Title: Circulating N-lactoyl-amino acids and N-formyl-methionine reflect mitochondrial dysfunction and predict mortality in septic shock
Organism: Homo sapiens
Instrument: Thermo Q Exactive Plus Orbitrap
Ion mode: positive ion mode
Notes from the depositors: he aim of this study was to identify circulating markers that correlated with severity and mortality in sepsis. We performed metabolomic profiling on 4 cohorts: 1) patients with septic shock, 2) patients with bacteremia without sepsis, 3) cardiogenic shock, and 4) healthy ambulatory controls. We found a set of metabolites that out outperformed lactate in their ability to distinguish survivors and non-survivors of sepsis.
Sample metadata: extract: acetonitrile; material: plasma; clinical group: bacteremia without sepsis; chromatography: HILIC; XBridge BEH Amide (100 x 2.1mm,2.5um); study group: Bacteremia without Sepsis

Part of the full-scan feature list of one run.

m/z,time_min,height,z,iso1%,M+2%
162.076,5.18,8.8e5,1,8,-
211.077,5.18,7.6e5,-,-,-
370.063,5.18,6.2e5,-,-,-
151.070,5.18,6.1e5,-,-,-
97.028,5.18,6.0e5,-,-,-
127.039,5.18,5.6e5,-,-,-
365.105,5.18,5.4e5,-,-,-
163.060,5.18,5.3e5,-,-,-
517.063,5.18,5.1e5,-,-,-
120.081,5.18,4.8e5,-,-,-
371.125,5.18,4.0e5,-,-,-
102.045,5.18,3.9e5,-,-,-
130.050,5.18,3.4e5,-,-,-
175.071,5.18,2.9e5,-,-,-
133.032,5.18,2.9e5,-,-,-
203.114,5.18,2.8e5,-,-,-
294.100,5.18,2.8e5,-,-,-
169.080,5.18,2.4e5,-,-,-
109.029,5.18,2.4e5,-,-,-
133.059,5.18,2.2e5,-,-,-
317.128,5.18,2.0e5,-,-,-
158.045,5.18,1.8e5,-,-,-
185.103,5.18,1.7e5,-,-,-
377.145,5.18,1.4e5,-,-,-
246.145,5.18,1.3e5,-,-,-
392.166,5.18,1.2e5,-,-,-
386.146,5.18,1.0e5,-,-,-
115.049,5.18,1.0e5,-,-,-
194.048,5.18,1.0e5,-,-,-
214.118,5.18,9.8e4,-,-,-
188.071,5.18,8.5e4,-,-,-
175.091,5.18,8.3e4,-,-,-
92.037,5.18,5.8e4,-,-,-
317.056,5.20,8.2e5,1,9,-
245.150,5.20,4.8e5,-,-,-
168.096,5.20,4.6e5,-,-,-
342.139,5.20,4.5e5,-,-,-
480.088,5.20,3.3e5,-,-,-
463.157,5.20,3.1e5,-,-,-
436.035,5.20,2.9e5,-,-,-
246.170,5.20,2.5e5,-,-,-
269.074,5.20,2.4e5,-,-,-
203.102,5.20,2.0e5,-,-,-
281.164,5.20,1.9e5,-,-,-
160.060,5.20,1.8e5,-,-,-
242.067,5.20,1.8e5,-,-,-
174.113,5.20,1.8e5,-,-,-
390.139,5.20,1.7e5,-,-,-
345.129,5.20,1.6e5,-,-,-
519.101,5.20,1.5e5,-,-,-
146.081,5.20,1.5e5,-,-,-
392.105,5.20,1.3e5,-,-,-
178.071,5.20,1.1e5,-,-,-
146.980,5.20,9.9e4,-,-,-
398.125,5.20,8.2e4,-,-,-
118.065,5.20,7.2e4,-,-,-
291.119,5.20,6.8e4,-,-,-
120.066,5.22,1.0e6,-,-,-
369.129,5.22,7.5e5,-,-,-
80.050,5.22,7.2e5,-,-,-
254.088,5.22,6.4e5,-,-,-
277.089,5.22,5.7e5,-,-,-
194.118,5.22,5.4e5,-,-,-
402.054,5.22,3.5e5,-,-,-
74.060,5.22,2.7e5,-,-,-
105.068,5.22,2.5e5,-,-,-
285.116,5.22,2.4e5,-,-,-
339.038,5.22,2.3e5,-,-,-
85.040,5.22,2.1e5,-,-,-
281.113,5.22,2.0e5,-,-,-
144.982,5.22,1.9e5,-,-,-
188.092,5.22,1.9e5,-,-,-
224.059,5.22,1.8e5,-,-,-
203.037,5.22,1.5e5,-,-,-
202.955,5.22,1.4e5,-,-,-
88.039,5.22,1.3e5,-,-,-
209.087,5.22,1.3e5,-,-,-
337.142,5.22,1.3e5,-,-,-
246.097,5.22,1.2e5,-,-,-
82.065,5.22,1.1e5,-,-,-
415.132,5.22,1.1e5,-,-,-
205.097,5.22,1.0e5,-,-,-
175.119,5.22,1.0e5,-,-,-
409.112,5.22,1.0e5,-,-,-
209.092,5.22,8.6e4,-,-,-
525.120,5.22,8.1e4,-,-,-
197.053,5.24,7.1e5,-,-,-
80.948,5.24,5.3e5,-,-,-
259.005,5.24,4.8e5,-,-,-
179.049,5.24,3.2e5,-,-,-
164.092,5.24,2.9e5,-,-,-
276.070,5.24,2.9e5,-,-,-
307.026,5.24,2.1e5,-,-,-
180.049,5.24,1.9e5,-,-,-
268.052,5.24,1.8e5,-,-,-
254.100,5.24,1.4e5,-,-,-
155.043,5.24,1.3e5,-,-,-
289.072,5.24,1.2e5,-,-,-
386.124,5.24,1.0e5,-,-,-
97.040,5.24,9.2e4,-,-,-
210.073,5.24,8.6e4,-,-,-
330.098,5.24,7.2e4,-,-,-
73.076,5.24,5.3e4,-,-,-
344.134,5.26,1.2e6,1,14,-
132.077,5.26,7.0e5,-,-,-
350.154,5.26,6.7e5,-,-,-
366.116,5.26,6.2e5,-,-,-
372.136,5.26,3.9e5,-,-,-
343.064,5.26,3.8e5,-,-,-
191.103,5.26,3.5e5,-,-,-
112.051,5.26,3.4e5,-,-,-
146.092,5.26,3.1e5,-,-,-
136.037,5.26,2.3e5,-,-,-
291.106,5.26,2.2e5,-,-,-
190.107,5.26,1.6e5,-,-,-
208.089,5.26,1.1e5,-,-,-
180.102,5.26,4.8e4,-,-,-
148.097,5.28,1.2e6,1,5,-
413.141,5.28,7.3e5,-,-,-
205.118,5.28,6.8e5,-,-,-
271.092,5.28,6.6e5,-,-,-
246.091,5.28,5.1e5,-,-,-
334.139,5.28,4.1e5,-,-,-
402.126,5.28,4.0e5,1,15,-
156.077,5.28,2.9e5,-,-,-
202.068,5.28,2.7e5,-,-,-
147.113,5.28,2.7e5,-,-,-
249.085,5.28,2.0e5,-,-,-
194.102,5.28,1.8e5,-,-,-
195.032,5.28,1.6e5,-,-,-
405.147,5.28,1.2e5,-,-,-
313.046,5.28,1.2e5,-,-,-
202.082,5.28,1.1e5,-,-,-
474.187,5.28,9.2e4,-,-,-
483.128,5.28,9.1e4,-,-,-
176.092,5.28,8.7e4,-,-,-
136.062,5.28,8.1e4,-,-,-
227.139,5.28,8.0e4,-,-,-
374.057,5.28,7.5e4,-,-,-
90.091,5.28,7.0e4,-,-,-
235.025,5.30,1.3e6,-,-,-
191.018,5.30,8.4e5,-,-,-
245.161,5.30,7.6e5,1,10,-
134.081,5.30,5.8e5,-,-,-
213.043,5.30,3.6e5,-,-,-
160.097,5.30,3.1e5,-,-,-
316.107,5.30,2.7e5,-,-,-
337.064,5.30,2.6e5,-,-,-
359.046,5.30,2.4e5,-,-,-
262.128,5.30,2.3e5,-,-,-
164.074,5.30,1.8e5,-,-,-
170.092,5.30,1.7e5,-,-,-
224.095,5.30,1.1e5,-,-,-
226.155,5.30,1.0e5,-,-,-
139.098,5.30,9.4e4,-,-,-
267.120,5.30,8.6e4,-,-,-
134.118,5.30,7.9e4,-,-,-
230.186,5.32,1.1e6,1,10,-
417.198,5.32,6.7e5,-,-,-
74.096,5.32,6.3e5,-,-,-
233.063,5.32,6.2e5,-,-,-
212.999,5.32,5.6e5,-,-,-
267.109,5.32,4.6e5,-,-,-
100.076,5.32,3.8e5,-,-,-
215.139,5.32,2.8e5,-,-,-
75.055,5.32,2.3e5,-,-,-
309.102,5.32,1.2e5,-,-,-
346.222,5.32,9.3e4,-,-,-
132.115,5.32,6.8e4,-,-,-
507.066,5.32,6.4e4,-,-,-
187.144,5.32,6.2e4,-,-,-
72.044,5.32,5.5e4,-,-,-
130.159,5.32,5.1e4,-,-,-
117.066,5.34,6.8e5,-,-,-
119.073,5.34,4.5e5,-,-,-
318.095,5.34,3.5e5,-,-,-
93.065,5.34,2.3e5,-,-,-
125.071,5.34,1.7e5,-,-,-
279.048,5.34,1.7e5,-,-,-
117.102,5.34,1.3e5,-,-,-
104.992,5.34,7.7e4,-,-,-
98.071,5.34,7.2e4,-,-,-
87.046,5.34,6.8e4,-,-,-
76.076,5.34,6.2e4,-,-,-
99.067,5.34,6.0e4,-,-,-
89.071,5.34,5.4e4,-,-,-
160.108,5.36,8.3e5,-,-,-
143.082,5.36,7.4e5,-,-,-
159.077,5.36,2.9e5,-,-,-
375.098,5.36,2.6e5,-,-,-
131.082,5.36,2.3e5,-,-,-
218.043,5.36,1.9e5,-,-,-
446.136,5.36,1.2e5,-,-,-
402.098,5.36,9.4e4,-,-,-
304.061,5.36,7.5e4,-,-,-
265.112,5.36,4.9e4,-,-,-
78.956,5.38,2.3e5,-,-,-
281.090,5.38,7.2e4,-,-,-
204.042,5.40,5.8e5,-,-,-
156.042,5.42,1.2e6,-,-,-
